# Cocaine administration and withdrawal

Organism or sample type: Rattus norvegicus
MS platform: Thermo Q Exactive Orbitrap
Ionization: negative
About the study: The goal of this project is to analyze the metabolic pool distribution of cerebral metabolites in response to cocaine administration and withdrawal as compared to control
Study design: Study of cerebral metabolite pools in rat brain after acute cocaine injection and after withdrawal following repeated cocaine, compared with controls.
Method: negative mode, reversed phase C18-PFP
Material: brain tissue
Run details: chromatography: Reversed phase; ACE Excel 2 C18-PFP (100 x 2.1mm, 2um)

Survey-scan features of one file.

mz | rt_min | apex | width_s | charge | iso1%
518.6 | 5.49 | 2.3e4 | 1 | - | -
428.2 | 5.49 | 2.1e4 | 1 | - | -
761.6 | 5.49 | 2.0e4 | 2 | - | -
630.7 | 5.49 | 2.0e4 | 4 | - | -
963.8 | 5.49 | 1.5e4 | 3 | - | -
791.8 | 5.49 | 1.5e4 | 2 | - | -
85.1 | 5.49 | 1.5e4 | 2 | - | -
842.2 | 5.49 | 1.3e4 | 2 | - | -
865.0 | 5.49 | 1.3e4 | 3 | - | -
798.8 | 5.49 | 1.2e4 | 3 | - | -
512.6 | 5.49 | 1.1e4 | 5 | - | -
794.5 | 5.49 | 9.8e3 | 2 | - | -
766.6 | 5.49 | 8.6e3 | 4 | - | -
994.5 | 5.49 | 7.7e3 | 7 | - | -
910.6 | 5.49 | 3.6e4 | 3 | - | -
848.5 | 5.49 | 3.3e4 | 9 | - | -
810.6 | 5.49 | 2.8e4 | 5 | - | -
731.1 | 5.49 | 2.2e4 | 1 | - | -
837.5 | 5.49 | 1.6e4 | 6 | - | -
980.4 | 5.49 | 1.5e4 | 5 | - | -
291.2 | 5.49 | 1.5e4 | 2 | - | -
715.6 | 5.49 | 1.2e4 | 7 | - | -
881.9 | 5.49 | 1.2e4 | 1 | - | -
407.5 | 5.49 | 1.2e4 | 4 | - | -
524.4 | 5.49 | 1.0e4 | 5 | - | -
998.7 | 5.49 | 9.8e3 | 1 | - | -
539.6 | 5.49 | 9.2e3 | 4 | - | -
938.4 | 5.49 | 9.0e3 | 4 | - | -
783.7 | 5.49 | 8.8e3 | 3 | - | -
828.7 | 5.49 | 6.1e3 | 3 | - | -
383.5 | 5.50 | 3.4e4 | 2 | - | -
899.0 | 5.50 | 3.0e4 | 3 | - | -
897.5 | 5.50 | 2.9e4 | 4 | - | -
859.5 | 5.50 | 2.5e4 | 3 | - | -
855.5 | 5.50 | 1.2e4 | 7 | - | -
985.9 | 5.50 | 9.8e3 | 4 | - | -
251.3 | 5.50 | 8.2e3 | 2 | - | -
405.5 | 5.50 | 7.4e3 | 4 | - | -
343.2 | 5.50 | 6.7e3 | 4 | - | -
223.2 | 5.50 | 6.1e3 | 2 | - | -
115.0 | 5.51 | 1.8e4 | 6 | - | -
391.4 | 5.51 | 1.4e4 | 3 | - | -
576.2 | 5.51 | 1.2e4 | 2 | - | -
564.5 | 5.51 | 8.6e3 | 4 | - | -
992.9 | 5.51 | 8.0e3 | 5 | - | -
900.3 | 5.51 | 3.4e4 | 4 | - | -
91.0 | 5.51 | 1.7e4 | 8 | - | -
221.2 | 5.51 | 1.5e4 | 2 | - | -
534.3 | 5.51 | 1.4e4 | 2 | - | -
555.7 | 5.51 | 1.1e4 | 4 | - | -
622.4 | 5.51 | 1.1e4 | 2 | - | -
481.3 | 5.51 | 1.0e4 | 3 | - | -
643.5 | 5.51 | 9.3e3 | 4 | - | -
161.0 | 5.51 | 9.1e3 | 4 | - | -
854.9 | 5.51 | 8.9e3 | 5 | - | -
597.4 | 5.51 | 8.6e3 | 2 | - | -
366.9 | 5.51 | 8.5e3 | 2 | - | -
529.5 | 5.51 | 7.1e3 | 4 | - | -
477.4 | 5.52 | 2.7e4 | 2 | - | -
926.1 | 5.52 | 2.3e4 | 3 | - | -
383.3 | 5.52 | 2.3e4 | 3 | - | -
945.7 | 5.52 | 1.9e4 | 2 | 1 | 64
856.5 | 5.52 | 1.9e4 | 2 | - | -
538.9 | 5.52 | 1.9e4 | 1 | - | -
225.2 | 5.52 | 1.7e4 | 4 | - | -
910.3 | 5.52 | 1.6e4 | 11 | - | -
944.8 | 5.52 | 1.6e4 | 4 | - | -
892.4 | 5.52 | 1.5e4 | 3 | - | -
977.5 | 5.52 | 1.4e4 | 3 | - | -
846.4 | 5.52 | 1.4e4 | 5 | - | -
533.1 | 5.52 | 1.2e4 | 4 | - | -
936.3 | 5.52 | 1.1e4 | 3 | - | -
373.3 | 5.52 | 1.0e4 | 4 | - | -
827.5 | 5.52 | 8.6e3 | 3 | - | -
480.5 | 5.52 | 7.6e3 | 6 | - | -
237.2 | 5.52 | 7.4e3 | 2 | - | -
578.4 | 5.52 | 6.9e3 | 3 | - | -
350.7 | 5.52 | 6.1e3 | 2 | - | -
418.4 | 5.52 | 6.0e3 | 2 | - | -
904.3 | 5.53 | 2.5e4 | 3 | 1 | 42
714.5 | 5.53 | 2.1e4 | 5 | 1 | 45
913.0 | 5.53 | 2.1e4 | 3 | - | -
939.0 | 5.53 | 2.0e4 | 4 | - | -
773.6 | 5.53 | 1.8e4 | 3 | - | -
938.1 | 5.53 | 1.6e4 | 8 | - | -
955.3 | 5.53 | 1.5e4 | 7 | - | -
870.0 | 5.53 | 1.5e4 | 3 | - | -
685.6 | 5.53 | 1.4e4 | 3 | - | -
629.7 | 5.53 | 1.3e4 | 4 | - | -
662.7 | 5.53 | 1.1e4 | 2 | - | -
592.9 | 5.53 | 1.0e4 | 1 | - | -
349.4 | 5.53 | 9.1e3 | 2 | - | -
694.3 | 5.53 | 8.4e3 | 3 | - | -
991.9 | 5.53 | 8.0e3 | 4 | - | -
425.2 | 5.53 | 7.7e3 | 3 | - | -
496.5 | 5.53 | 7.6e3 | 4 | - | -
498.6 | 5.53 | 7.3e3 | 3 | - | -
614.9 | 5.53 | 6.8e3 | 2 | - | -
406.5 | 5.53 | 6.5e3 | 3 | - | -
185.0 | 5.53 | 5.9e3 | 5 | - | -
382.0 | 5.54 | 2.6e4 | 2 | - | -
668.6 | 5.54 | 1.8e4 | 3 | - | -
759.1 | 5.54 | 1.8e4 | 2 | - | -
372.3 | 5.54 | 1.8e4 | 2 | - | -
908.5 | 5.54 | 1.5e4 | 4 | - | -
884.2 | 5.54 | 1.5e4 | 3 | - | -
748.8 | 5.54 | 1.2e4 | 5 | - | -
971.1 | 5.54 | 1.0e4 | 3 | - | -
852.7 | 5.54 | 9.9e3 | 6 | - | -
923.4 | 5.54 | 9.5e3 | 2 | - | -
732.4 | 5.54 | 9.5e3 | 3 | - | -
882.5 | 5.54 | 8.9e3 | 3 | - | -
435.4 | 5.54 | 8.3e3 | 4 | - | -
824.7 | 5.54 | 7.5e3 | 4 | - | -
757.0 | 5.54 | 7.1e3 | 3 | - | -
819.9 | 5.54 | 6.9e3 | 4 | - | -
219.3 | 5.54 | 6.4e3 | 7 | - | -
368.5 | 5.54 | 6.2e3 | 2 | - | -
703.0 | 5.54 | 6.0e3 | 2 | - | -
993.7 | 5.54 | 5.8e3 | 3 | - | -
864.2 | 5.54 | 2.6e4 | 4 | - | -
651.5 | 5.54 | 2.6e4 | 2 | 1 | 63
667.4 | 5.54 | 2.3e4 | 2 | - | -
912.3 | 5.54 | 2.1e4 | 5 | - | -
603.4 | 5.54 | 1.9e4 | 3 | - | -
930.3 | 5.54 | 1.4e4 | 3 | - | -
311.3 | 5.54 | 1.3e4 | 6 | - | -
909.1 | 5.54 | 1.2e4 | 6 | - | -
314.5 | 5.54 | 1.1e4 | 2 | - | -
965.9 | 5.54 | 1.1e4 | 4 | - | -
699.7 | 5.54 | 9.2e3 | 4 | - | -
389.4 | 5.54 | 7.4e3 | 4 | - | -
586.4 | 5.54 | 7.3e3 | 1 | - | -
179.1 | 5.54 | 6.5e3 | 5 | - | -
622.7 | 5.54 | 6.4e3 | 3 | - | -
628.6 | 5.54 | 6.4e3 | 4 | - | -
392.3 | 5.55 | 1.7e4 | 2 | - | -
655.2 | 5.55 | 9.4e3 | 2 | - | -
944.1 | 5.55 | 8.5e3 | 4 | - | -
892.0 | 5.55 | 8.3e3 | 3 | - | -
792.9 | 5.55 | 6.0e3 | 3 | - | -
956.6 | 5.56 | 3.2e4 | 6 | - | -
583.7 | 5.56 | 1.1e4 | 2 | - | -
741.3 | 5.56 | 7.4e3 | 2 | - | -
974.0 | 5.56 | 7.2e3 | 5 | - | -
522.4 | 5.56 | 7.1e3 | 4 | - | -
183.1 | 5.56 | 6.7e3 | 3 | - | -
158.2 | 5.56 | 6.1e3 | 2 | - | -
394.5 | 5.56 | 2.0e4 | 4 | - | -
607.7 | 5.56 | 1.8e4 | 4 | - | -
433.3 | 5.56 | 1.4e4 | 5 | - | -
931.2 | 5.56 | 1.2e4 | 4 | - | -
301.2 | 5.56 | 1.2e4 | 4 | - | -
591.8 | 5.56 | 1.1e4 | 4 | - | -
599.4 | 5.56 | 9.2e3 | 2 | - | -
583.4 | 5.56 | 7.1e3 | 3 | - | -
528.2 | 5.56 | 6.6e3 | 4 | - | -
954.3 | 5.57 | 2.3e4 | 4 | - | -
665.7 | 5.57 | 1.8e4 | 4 | - | -
940.2 | 5.57 | 1.7e4 | 3 | - | -
519.5 | 5.57 | 1.4e4 | 4 | - | -
920.5 | 5.57 | 1.2e4 | 9 | - | -
851.5 | 5.57 | 1.2e4 | 5 | - | -
988.9 | 5.57 | 1.0e4 | 4 | - | -
368.1 | 5.57 | 8.8e3 | 2 | - | -
995.9 | 5.57 | 7.4e3 | 5 | - | -
689.4 | 5.58 | 3.2e4 | 4 | - | -
508.6 | 5.58 | 2.7e4 | 2 | - | -
582.1 | 5.58 | 2.5e4 | 3 | - | -
932.2 | 5.58 | 2.1e4 | 5 | - | -
835.8 | 5.58 | 1.9e4 | 9 | - | -
395.3 | 5.58 | 1.8e4 | 2 | - | -
975.2 | 5.58 | 1.7e4 | 3 | - | -
691.3 | 5.58 | 1.5e4 | 6 | - | -
360.4 | 5.58 | 1.4e4 | 5 | - | -
905.6 | 5.58 | 1.2e4 | 7 | - | -
822.3 | 5.58 | 1.0e4 | 2 | - | -
744.2 | 5.58 | 8.9e3 | 3 | - | -
369.3 | 5.58 | 8.3e3 | 2 | - | -
550.6 | 5.58 | 8.2e3 | 4 | - | -
361.4 | 5.58 | 7.9e3 | 4 | - | -
379.2 | 5.58 | 7.5e3 | 3 | - | -
669.7 | 5.58 | 7.4e3 | 3 | - | -
298.5 | 5.58 | 7.2e3 | 3 | - | -
556.7 | 5.58 | 7.0e3 | 6 | - | -
613.6 | 5.58 | 6.8e3 | 4 | - | -
534.8 | 5.58 | 6.5e3 | 7 | - | -
497.5 | 5.58 | 5.5e3 | 2 | - | -
964.7 | 5.58 | 3.1e4 | 2 | - | -
673.6 | 5.58 | 3.1e4 | 3 | - | -
430.3 | 5.58 | 3.0e4 | 2 | - | -
351.3 | 5.58 | 3.0e4 | 2 | - | -
688.5 | 5.58 | 2.9e4 | 3 | - | -
940.5 | 5.58 | 2.9e4 | 3 | - | -
913.6 | 5.58 | 2.8e4 | 3 | - | -
416.5 | 5.58 | 2.6e4 | 2 | - | -
431.3 | 5.58 | 1.7e4 | 2 | - | -
417.4 | 5.58 | 1.6e4 | 2 | - | -
95.0 | 5.58 | 1.5e4 | 2 | - | -
707.0 | 5.58 | 1.4e4 | 5 | - | -
963.2 | 5.58 | 1.4e4 | 4 | - | -
620.0 | 5.58 | 1.4e4 | 4 | - | -
720.8 | 5.58 | 9.7e3 | 4 | - | -
681.5 | 5.58 | 8.7e3 | 3 | - | -
99.0 | 5.58 | 7.2e3 | 4 | - | -
860.9 | 5.59 | 3.7e4 | 7 | - | -
459.5 | 5.59 | 2.8e4 | 7 | - | -
993.4 | 5.59 | 2.8e4 | 3 | - | -
789.6 | 5.59 | 2.4e4 | 2 | - | -
797.6 | 5.59 | 2.4e4 | 3 | - | -
980.0 | 5.59 | 2.3e4 | 16 | - | -
414.9 | 5.59 | 2.3e4 | 5 | - | -
667.7 | 5.59 | 2.0e4 | 5 | - | -
241.2 | 5.59 | 1.9e4 | 2 | - | -
765.5 | 5.59 | 1.5e4 | 4 | - | -
858.8 | 5.59 | 1.4e4 | 3 | - | -
631.7 | 5.59 | 1.4e4 | 9 | - | -
482.7 | 5.59 | 1.2e4 | 3 | - | -
250.3 | 5.59 | 1.1e4 | 6 | - | -
608.5 | 5.59 | 1.1e4 | 3 | - | -
536.6 | 5.59 | 1.0e4 | 3 | - | -
465.4 | 5.59 | 1.0e4 | 3 | - | -
399.3 | 5.59 | 1.0e4 | 3 | - | -
617.6 | 5.59 | 9.8e3 | 5 | - | -
495.5 | 5.59 | 9.0e3 | 5 | - | -
343.5 | 5.59 | 8.9e3 | 3 | - | -
721.6 | 5.59 | 8.6e3 | 5 | - | -
595.9 | 5.59 | 7.9e3 | 3 | - | -
654.8 | 5.59 | 7.7e3 | 3 | - | -
372.7 | 5.59 | 6.7e3 | 2 | - | -
734.6 | 5.59 | 6.7e3 | 14 | - | -
948.2 | 5.59 | 6.4e3 | 7 | - | -
122.0 | 5.59 | 5.4e3 | 6 | - | -
632.6 | 5.60 | 2.5e4 | 4 | - | -
897.4 | 5.60 | 2.3e4 | 2 | - | -
398.6 | 5.60 | 2.2e4 | 2 | - | -
970.1 | 5.60 | 2.0e4 | 3 | - | -
448.4 | 5.60 | 1.6e4 | 3 | - | -
225.2 | 5.60 | 1.6e4 | 4 | - | -
909.4 | 5.60 | 1.5e4 | 4 | - | -
604.3 | 5.60 | 1.4e4 | 2 | - | -
691.0 | 5.60 | 1.4e4 | 3 | - | -
707.5 | 5.60 | 1.4e4 | 5 | - | -
962.6 | 5.60 | 1.2e4 | 4 | - | -
704.1 | 5.60 | 1.2e4 | 2 | - | -
705.5 | 5.60 | 8.6e3 | 6 | - | -
572.5 | 5.60 | 8.4e3 | 2 | - | -
378.3 | 5.60 | 8.4e3 | 4 | - | -
934.1 | 5.60 | 8.1e3 | 3 | - | -
725.5 | 5.60 | 6.4e3 | 2 | - | -
576.4 | 5.60 | 6.3e3 | 2 | - | -
600.2 | 5.60 | 3.2e4 | 4 | - | -
730.1 | 5.60 | 2.8e4 | 4 | - | -
884.5 | 5.60 | 2.7e4 | 4 | - | -
952.9 | 5.60 | 2.1e4 | 6 | - | -
686.5 | 5.60 | 1.9e4 | 4 | - | -
731.6 | 5.60 | 1.8e4 | 2 | - | -
728.6 | 5.60 | 1.7e4 | 7 | - | -
965.0 | 5.60 | 1.7e4 | 5 | - | -
904.8 | 5.60 | 1.6e4 | 2 | - | -
231.3 | 5.60 | 1.5e4 | 2 | - | -
844.7 | 5.60 | 1.5e4 | 2 | - | -
411.4 | 5.60 | 1.4e4 | 1 | - | -
685.7 | 5.60 | 1.4e4 | 4 | - | -
406.7 | 5.60 | 1.2e4 | 3 | - | -
853.5 | 5.60 | 1.2e4 | 4 | - | -
663.5 | 5.60 | 1.1e4 | 4 | - | -
385.3 | 5.60 | 8.6e3 | 4 | - | -
340.2 | 5.60 | 7.6e3 | 3 | - | -
744.6 | 5.60 | 7.3e3 | 9 | - | -
197.1 | 5.60 | 7.1e3 | 1 | - | -
767.9 | 5.60 | 7.0e3 | 4 | - | -
242.4 | 5.60 | 5.7e3 | 3 | - | -
616.7 | 5.61 | 3.7e4 | 3 | - | -
759.0 | 5.61 | 3.1e4 | 4 | - | -
249.2 | 5.61 | 2.6e4 | 2 | - | -
367.0 | 5.61 | 2.6e4 | 3 | - | -
928.2 | 5.61 | 2.6e4 | 4 | - | -
773.5 | 5.61 | 2.5e4 | 3 | - | -
856.9 | 5.61 | 2.4e4 | 5 | - | -
671.3 | 5.61 | 1.8e4 | 2 | - | -
685.2 | 5.61 | 1.6e4 | 3 | - | -
945.6 | 5.61 | 1.6e4 | 4 | - | -
668.8 | 5.61 | 1.6e4 | 2 | - | -
711.4 | 5.61 | 1.5e4 | 2 | - | -
441.2 | 5.61 | 1.5e4 | 3 | - | -
405.5 | 5.61 | 1.3e4 | 2 | - | -
423.3 | 5.61 | 1.3e4 | 4 | - | -
683.4 | 5.61 | 1.3e4 | 2 | - | -
962.2 | 5.61 | 1.3e4 | 4 | - | -
921.9 | 5.61 | 1.2e4 | 3 | - | -
752.5 | 5.61 | 1.1e4 | 4 | - | -
690.3 | 5.61 | 1.1e4 | 2 | - | -
925.0 | 5.61 | 1.1e4 | 6 | - | -
708.6 | 5.61 | 1.1e4 | 6 | - | -
801.8 | 5.61 | 1.1e4 | 4 | - | -
337.3 | 5.61 | 1.1e4 | 2 | - | -
950.1 | 5.61 | 1.1e4 | 4 | - | -
342.2 | 5.61 | 1.0e4 | 2 | - | -
464.4 | 5.61 | 9.4e3 | 2 | - | -
771.6 | 5.61 | 8.7e3 | 9 | - | -
747.2 | 5.61 | 8.4e3 | 2 | - | -
775.6 | 5.61 | 7.8e3 | 4 | - | -
233.3 | 5.61 | 6.9e3 | 5 | - | -
606.7 | 5.61 | 2.8e4 | 2 | - | -
883.5 | 5.61 | 2.5e4 | 8 | - | -
790.7 | 5.61 | 2.1e4 | 6 | - | -
381.2 | 5.61 | 2.0e4 | 2 | - | -
868.8 | 5.61 | 2.0e4 | 4 | - | -
942.9 | 5.61 | 1.8e4 | 2 | 1 | 66
732.2 | 5.61 | 1.8e4 | 2 | - | -
562.6 | 5.61 | 1.7e4 | 2 | - | -
706.5 | 5.61 | 1.5e4 | 3 | - | -
947.7 | 5.61 | 1.5e4 | 2 | - | -
451.4 | 5.61 | 1.5e4 | 4 | - | -
919.5 | 5.61 | 1.4e4 | 3 | - | -
229.1 | 5.61 | 1.3e4 | 3 | - | -
944.6 | 5.61 | 1.2e4 | 5 | - | -
122.9 | 5.61 | 1.2e4 | 3 | - | -
800.9 | 5.61 | 1.0e4 | 4 | - | -
991.2 | 5.61 | 9.6e3 | 2 | - | -
493.3 | 5.61 | 8.6e3 | 9 | - | -
670.4 | 5.61 | 8.2e3 | 5 | - | -
105.0 | 5.61 | 7.9e3 | 3 | - | -
680.5 | 5.61 | 7.9e3 | 5 | - | -
499.8 | 5.61 | 7.8e3 | 4 | - | -
842.3 | 5.61 | 7.1e3 | 3 | - | -
413.4 | 5.61 | 7.0e3 | 6 | - | -
844.0 | 5.61 | 7.0e3 | 3 | - | -
138.0 | 5.61 | 6.2e3 | 2 | - | -
578.1 | 5.62 | 3.6e4 | 2 | 1 | 28
592.1 | 5.62 | 1.9e4 | 2 | - | -
981.4 | 5.62 | 1.6e4 | 4 | 1 | 54
143.1 | 5.62 | 1.4e4 | 3 | - | -
327.4 | 5.62 | 1.4e4 | 2 | - | -
700.8 | 5.62 | 1.1e4 | 3 | - | -
854.9 | 5.62 | 9.1e3 | 3 | - | -
989.4 | 5.62 | 8.0e3 | 5 | - | -
814.7 | 5.62 | 7.9e3 | 8 | - | -
941.8 | 5.63 | 1.8e4 | 3 | - | -
828.1 | 5.63 | 1.5e4 | 3 | - | -
893.4 | 5.63 | 1.3e4 | 2 | - | -
992.2 | 5.63 | 1.2e4 | 4 | - | -
907.6 | 5.63 | 1.2e4 | 2 | - | -
743.8 | 5.63 | 1.1e4 | 5 | - | -
412.3 | 5.63 | 1.0e4 | 3 | - | -
822.6 | 5.63 | 9.5e3 | 5 | - | -
263.3 | 5.63 | 8.9e3 | 3 | - | -
952.0 | 5.63 | 8.7e3 | 3 | - | -
937.3 | 5.63 | 8.3e3 | 3 | - | -
399.0 | 5.63 | 8.2e3 | 3 | - | -
745.3 | 5.63 | 7.9e3 | 9 | - | -
642.8 | 5.63 | 7.6e3 | 5 | - | -
961.7 | 5.63 | 6.8e3 | 3 | - | -
601.0 | 5.63 | 6.2e3 | 2 | - | -
965.9 | 5.64 | 1.3e4 | 2 | - | -
675.7 | 5.64 | 1.3e4 | 3 | - | -
324.5 | 5.64 | 9.7e3 | 5 | - | -
359.4 | 5.64 | 3.5e4 | 4 | 1 | 39
979.1 | 5.64 | 3.3e4 | 4 | - | -
856.6 | 5.64 | 1.6e4 | 7 | - | -
113.0 | 5.64 | 1.2e4 | 4 | - | -
813.7 | 5.64 | 9.9e3 | 3 | - | -
970.9 | 5.64 | 8.8e3 | 3 | - | -
623.5 | 5.64 | 8.2e3 | 3 | - | -
529.3 | 5.64 | 7.9e3 | 5 | - | -
165.0 | 5.64 | 6.9e3 | 4 | - | -
426.5 | 5.64 | 6.8e3 | 3 | - | -
431.4 | 5.64 | 5.8e3 | 5 | - | -
275.2 | 5.65 | 3.2e4 | 2 | 1 | 22
257.3 | 5.65 | 2.7e4 | 2 | - | -
393.0 | 5.65 | 2.3e4 | 5 | - | -
473.4 | 5.65 | 2.2e4 | 4 | 1 | 32
797.0 | 5.65 | 1.6e4 | 7 | - | -
986.8 | 5.65 | 1.3e4 | 5 | - | -
846.1 | 5.65 | 1.2e4 | 4 | - | -
929.4 | 5.65 | 1.2e4 | 5 | - | -
825.7 | 5.65 | 1.1e4 | 3 | - | -
658.8 | 5.65 | 1.1e4 | 9 | - | -
951.4 | 5.65 | 9.3e3 | 2 | - | -
824.1 | 5.65 | 9.1e3 | 3 | - | -
296.3 | 5.65 | 8.7e3 | 3 | - | -
373.5 | 5.65 | 8.5e3 | 3 | - | -
349.3 | 5.65 | 7.6e3 | 3 | - | -
423.5 | 5.65 | 7.6e3 | 7 | - | -
785.6 | 5.65 | 6.4e3 | 7 | - | -
839.8 | 5.65 | 6.3e3 | 5 | - | -
500.3 | 5.65 | 5.8e3 | 4 | - | -
624.7 | 5.65 | 5.7e3 | 4 | - | -
219.2 | 5.66 | 3.1e4 | 3 | - | -
561.6 | 5.66 | 2.2e4 | 2 | - | -
911.8 | 5.66 | 1.8e4 | 6 | - | -
93.0 | 5.66 | 1.4e4 | 2 | - | -
851.5 | 5.66 | 1.3e4 | 5 | - | -
926.3 | 5.66 | 1.3e4 | 7 | - | -
774.6 | 5.66 | 1.1e4 | 5 | - | -
289.2 | 5.66 | 9.8e3 | 2 | - | -
526.6 | 5.66 | 7.4e3 | 4 | - | -
552.5 | 5.66 | 6.7e3 | 4 | - | -
271.3 | 5.66 | 6.7e3 | 3 | - | -
